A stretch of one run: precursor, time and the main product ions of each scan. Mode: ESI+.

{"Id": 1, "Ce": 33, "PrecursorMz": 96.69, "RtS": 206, "peakList": {"95.90": 82,"96.98": 100}}

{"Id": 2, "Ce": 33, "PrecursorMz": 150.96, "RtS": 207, "peakList": {"122.00": 5,"122.98": 100,"123.98": 4,"151.02": 26}}

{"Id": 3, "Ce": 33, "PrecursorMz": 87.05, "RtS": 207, "peakList": {"85.93": 86,"86.86": 100}}

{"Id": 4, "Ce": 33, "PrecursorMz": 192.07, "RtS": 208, "peakList": {"174.89": 100}}

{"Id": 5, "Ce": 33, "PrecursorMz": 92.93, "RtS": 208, "peakList": {"60.85": 2,"73.82": 2,"92.97": 100}}

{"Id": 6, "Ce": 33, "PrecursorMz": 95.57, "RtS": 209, "peakList": {"94.91": 100,"95.98": 70}}

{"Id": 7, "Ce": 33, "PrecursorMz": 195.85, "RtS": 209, "peakList": {"163.13": 13,"163.98": 100,"177.01": 3,"177.95": 3,"179.07": 2,"181.77": 5}}

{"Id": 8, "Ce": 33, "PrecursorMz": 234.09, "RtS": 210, "peakList": {"215.19": 2,"216.03": 4,"217.02": 100}}

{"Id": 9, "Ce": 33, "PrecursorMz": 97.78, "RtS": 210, "peakList": {"54.90": 1,"69.00": 1,"97.87": 100}}

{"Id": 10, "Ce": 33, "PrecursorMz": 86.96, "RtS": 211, "peakList": {"68.98": 1,"86.89": 100}}

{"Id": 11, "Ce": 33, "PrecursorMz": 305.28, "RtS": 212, "peakList": {"151.99": 5,"164.14": 10,"170.08": 4,"182.03": 12,"287.12": 100,"288.16": 3}}

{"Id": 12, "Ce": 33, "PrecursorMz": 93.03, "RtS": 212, "peakList": {"60.70": 3,"74.06": 3,"75.04": 1,"92.90": 100}}

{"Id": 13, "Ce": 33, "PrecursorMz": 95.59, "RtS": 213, "peakList": {"94.90": 90,"95.84": 100}}

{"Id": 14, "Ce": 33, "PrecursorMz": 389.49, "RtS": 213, "peakList": {"312.33": 9,"313.29": 100,"314.29": 35,"325.22": 44,"326.31": 26,"342.43": 2,"343.38": 15,"344.39": 9,"370.86": 23,"371.46": 55,"372.39": 44}}

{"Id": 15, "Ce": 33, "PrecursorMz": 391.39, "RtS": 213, "peakList": {"149.06": 4,"313.49": 49,"314.30": 65,"315.29": 12,"325.38": 8,"326.30": 42,"327.33": 11,"343.50": 4,"344.25": 17,"345.35": 5,"372.35": 100,"373.34": 24,"374.49": 3}}

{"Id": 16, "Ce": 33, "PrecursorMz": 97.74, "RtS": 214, "peakList": {"54.86": 3,"69.02": 2,"97.97": 100}}

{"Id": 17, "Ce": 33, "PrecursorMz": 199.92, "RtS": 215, "peakList": {"182.05": 100}}

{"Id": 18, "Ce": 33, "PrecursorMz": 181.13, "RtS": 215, "peakList": {"133.01": 59,"133.92": 100,"134.95": 36,"136.04": 4,"160.85": 2,"161.88": 3}}

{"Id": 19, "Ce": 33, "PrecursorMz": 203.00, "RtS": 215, "peakList": {"66.77": 3,"158.07": 8,"158.96": 100,"184.86": 15,"203.13": 2}}

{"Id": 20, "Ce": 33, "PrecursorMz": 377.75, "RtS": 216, "peakList": {"226.11": 14,"227.13": 18,"242.30": 9,"285.79": 10,"313.26": 10,"314.33": 9,"316.49": 13,"330.51": 10,"332.34": 8,"333.35": 42,"334.30": 19,"344.45": 21,"345.45": 41,"346.46": 29,"357.53": 8,"358.42": 30,"359.31": 100,"360.31": 35}}

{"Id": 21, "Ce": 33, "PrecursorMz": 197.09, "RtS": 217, "peakList": {"99.89": 3,"135.17": 8,"137.09": 4,"149.95": 5,"153.20": 3,"154.01": 4,"155.12": 7,"163.09": 100,"164.17": 73,"165.24": 31,"166.27": 4,"167.95": 17,"169.10": 3,"177.20": 13,"178.00": 23,"179.11": 47,"180.16": 29,"197.09": 5}}

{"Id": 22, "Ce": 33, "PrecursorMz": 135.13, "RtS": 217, "peakList": {"88.97": 7,"135.04": 100}}

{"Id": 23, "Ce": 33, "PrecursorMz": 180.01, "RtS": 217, "peakList": {"132.00": 24,"133.00": 100,"134.05": 94,"134.98": 14,"151.06": 2,"160.98": 5,"162.01": 5,"163.14": 3}}

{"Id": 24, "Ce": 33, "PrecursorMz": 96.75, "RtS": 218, "peakList": {"95.91": 90,"97.00": 100}}

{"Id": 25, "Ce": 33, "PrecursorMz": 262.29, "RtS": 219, "peakList": {"200.21": 100,"201.28": 12,"244.24": 11,"245.24": 2}}

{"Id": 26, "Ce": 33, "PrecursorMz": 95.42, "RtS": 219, "peakList": {"94.94": 100}}

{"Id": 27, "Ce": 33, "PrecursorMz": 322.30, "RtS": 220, "peakList": {"305.26": 100}}

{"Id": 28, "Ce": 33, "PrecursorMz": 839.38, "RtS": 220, "peakList": {"492.30": 2,"494.30": 4,"506.41": 4,"524.41": 5,"526.47": 5,"627.33": 11,"645.30": 62,"659.30": 15,"677.26": 100,"807.29": 17}}

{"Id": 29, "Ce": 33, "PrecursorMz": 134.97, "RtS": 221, "peakList": {"88.92": 45,"135.11": 100}}

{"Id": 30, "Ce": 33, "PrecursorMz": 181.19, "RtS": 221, "peakList": {"132.31": 7,"133.14": 74,"134.02": 100,"135.08": 31,"135.95": 3,"149.01": 3,"161.19": 2,"162.06": 4,"162.99": 7}}

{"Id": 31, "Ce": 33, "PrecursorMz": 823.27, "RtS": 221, "peakList": {"357.18": 4,"508.39": 2,"629.37": 17,"643.42": 43,"659.36": 3,"661.17": 100,"791.42": 2,"805.42": 7}}

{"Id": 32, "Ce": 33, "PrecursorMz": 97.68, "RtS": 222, "peakList": {"54.77": 2,"68.98": 3,"69.97": 1,"97.92": 100}}

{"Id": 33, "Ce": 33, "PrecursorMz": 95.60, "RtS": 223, "peakList": {"94.92": 94,"95.80": 100}}

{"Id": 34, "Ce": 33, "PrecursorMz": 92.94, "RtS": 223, "peakList": {"60.69": 2,"74.20": 2,"74.91": 1,"92.96": 100}}

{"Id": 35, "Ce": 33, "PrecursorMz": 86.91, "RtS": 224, "peakList": {"57.96": 1,"58.91": 1,"68.97": 1,"69.97": 1,"86.86": 100}}

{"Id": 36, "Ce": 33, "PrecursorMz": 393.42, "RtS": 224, "peakList": {"149.01": 73,"150.01": 55,"166.99": 19,"185.07": 69,"195.16": 16,"201.04": 17,"203.09": 100,"213.15": 28,"214.33": 17,"231.22": 74,"260.97": 57,"273.26": 41,"279.15": 24,"280.20": 20,"333.33": 37,"374.62": 19,"375.33": 32,"376.22": 20}}

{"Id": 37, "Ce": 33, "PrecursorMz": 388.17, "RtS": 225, "peakList": {"207.01": 12,"213.17": 8,"219.33": 12,"249.22": 11,"250.99": 10,"314.67": 14,"317.22": 12,"327.36": 13,"334.97": 15,"341.42": 32,"343.28": 12,"351.35": 9,"352.60": 14,"355.08": 21,"356.29": 9,"369.19": 33,"370.30": 43,"371.32": 100}}

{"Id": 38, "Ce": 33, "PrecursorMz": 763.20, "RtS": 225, "peakList": {"393.31": 100}}

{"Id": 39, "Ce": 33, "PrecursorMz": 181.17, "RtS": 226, "peakList": {"132.11": 5,"133.03": 55,"133.98": 100,"135.03": 28,"136.10": 3,"148.99": 3,"161.05": 3,"161.86": 3,"162.99": 11,"164.10": 2}}

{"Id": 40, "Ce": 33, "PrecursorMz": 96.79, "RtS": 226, "peakList": {"68.98": 1,"96.85": 100}}

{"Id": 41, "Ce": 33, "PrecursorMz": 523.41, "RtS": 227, "peakList": {"192.17": 13,"193.20": 6,"227.16": 3,"311.31": 2,"313.33": 3,"324.27": 3,"325.35": 3,"329.17": 100,"330.23": 25,"331.26": 8,"457.31": 2,"458.36": 3,"503.61": 21,"504.45": 32,"505.48": 24,"506.47": 6}}

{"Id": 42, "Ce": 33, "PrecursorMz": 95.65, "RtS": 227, "peakList": {"94.86": 83,"95.90": 100}}

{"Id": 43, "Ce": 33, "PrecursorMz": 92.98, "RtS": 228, "peakList": {"57.18": 1,"60.99": 1,"74.89": 3,"92.86": 100}}

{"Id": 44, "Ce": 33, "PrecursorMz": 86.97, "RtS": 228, "peakList": {"68.94": 1,"86.84": 100}}

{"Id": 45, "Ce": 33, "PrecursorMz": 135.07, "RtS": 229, "peakList": {"88.99": 100,"107.07": 3,"135.13": 96}}

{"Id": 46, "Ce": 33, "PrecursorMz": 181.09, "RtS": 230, "peakList": {"132.14": 6,"133.09": 62,"134.12": 100,"135.03": 20,"149.03": 3,"161.17": 3,"162.37": 10,"163.13": 52,"164.18": 5}}

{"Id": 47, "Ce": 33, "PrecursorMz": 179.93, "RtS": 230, "peakList": {"131.98": 6,"132.94": 18,"134.14": 8,"150.99": 3,"161.04": 4,"163.03": 100}}

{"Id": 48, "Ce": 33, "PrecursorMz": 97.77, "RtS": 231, "peakList": {"54.81": 2,"69.09": 2,"78.93": 1,"94.89": 1,"97.92": 100}}

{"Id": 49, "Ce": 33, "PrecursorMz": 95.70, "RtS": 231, "peakList": {"94.95": 76,"95.95": 100}}

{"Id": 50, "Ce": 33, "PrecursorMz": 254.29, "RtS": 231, "peakList": {"148.97": 4,"237.00": 100}}

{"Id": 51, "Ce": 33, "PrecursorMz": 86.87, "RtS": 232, "peakList": {"85.96": 71,"86.92": 100}}

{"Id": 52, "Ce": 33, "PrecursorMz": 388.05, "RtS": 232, "peakList": {"131.15": 2,"148.92": 2,"173.22": 2,"191.12": 100,"209.12": 9,"342.31": 2,"355.33": 17,"356.42": 5,"369.33": 10,"370.45": 18,"371.17": 29,"378.67": 2}}

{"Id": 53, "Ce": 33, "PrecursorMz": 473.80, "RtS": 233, "peakList": {"185.01": 20,"203.05": 13,"213.11": 17,"231.03": 40,"265.15": 14,"283.16": 12,"301.19": 9,"374.76": 66,"392.80": 23,"393.44": 90,"412.44": 8,"413.45": 10,"427.13": 100,"428.28": 21,"454.81": 61,"456.23": 15,"457.33": 33,"458.44": 10}}

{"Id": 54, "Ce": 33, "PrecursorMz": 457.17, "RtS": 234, "peakList": {"133.00": 7,"191.06": 50,"208.98": 18,"395.25": 2,"403.31": 6,"421.14": 30,"439.04": 100}}

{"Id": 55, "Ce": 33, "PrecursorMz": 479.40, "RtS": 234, "peakList": {"271.24": 2,"289.17": 13,"393.36": 9,"394.40": 2,"417.26": 3,"435.38": 100,"436.34": 20}}

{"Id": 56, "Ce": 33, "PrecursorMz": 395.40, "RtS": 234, "peakList": {"153.01": 100,"184.97": 21,"203.07": 15,"215.07": 5,"233.18": 60,"234.21": 7,"264.91": 29,"275.17": 82,"276.29": 10,"305.22": 6,"335.31": 6,"363.98": 4,"365.17": 11,"366.23": 6,"368.03": 5,"376.34": 9,"377.27": 29,"378.53": 7}}

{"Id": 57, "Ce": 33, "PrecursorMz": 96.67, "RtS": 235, "peakList": {"95.80": 90,"96.81": 100}}

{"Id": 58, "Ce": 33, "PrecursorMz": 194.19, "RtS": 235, "peakList": {"165.15": 7,"165.98": 100,"166.98": 12}}

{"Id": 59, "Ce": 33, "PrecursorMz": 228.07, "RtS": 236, "peakList": {"211.02": 100}}

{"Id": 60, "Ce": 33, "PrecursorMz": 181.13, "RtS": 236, "peakList": {"132.04": 5,"132.94": 62,"133.97": 100,"135.01": 27,"136.05": 2,"148.90": 4,"160.90": 2,"162.02": 4,"163.01": 18}}

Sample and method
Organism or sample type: Nicotiana tabacum
Sample: strain: White Burley; method: LC-MS positive ion mode, Thermo LTQ; material: leaf
Project: M-CMV infected Nicotiana tabacum
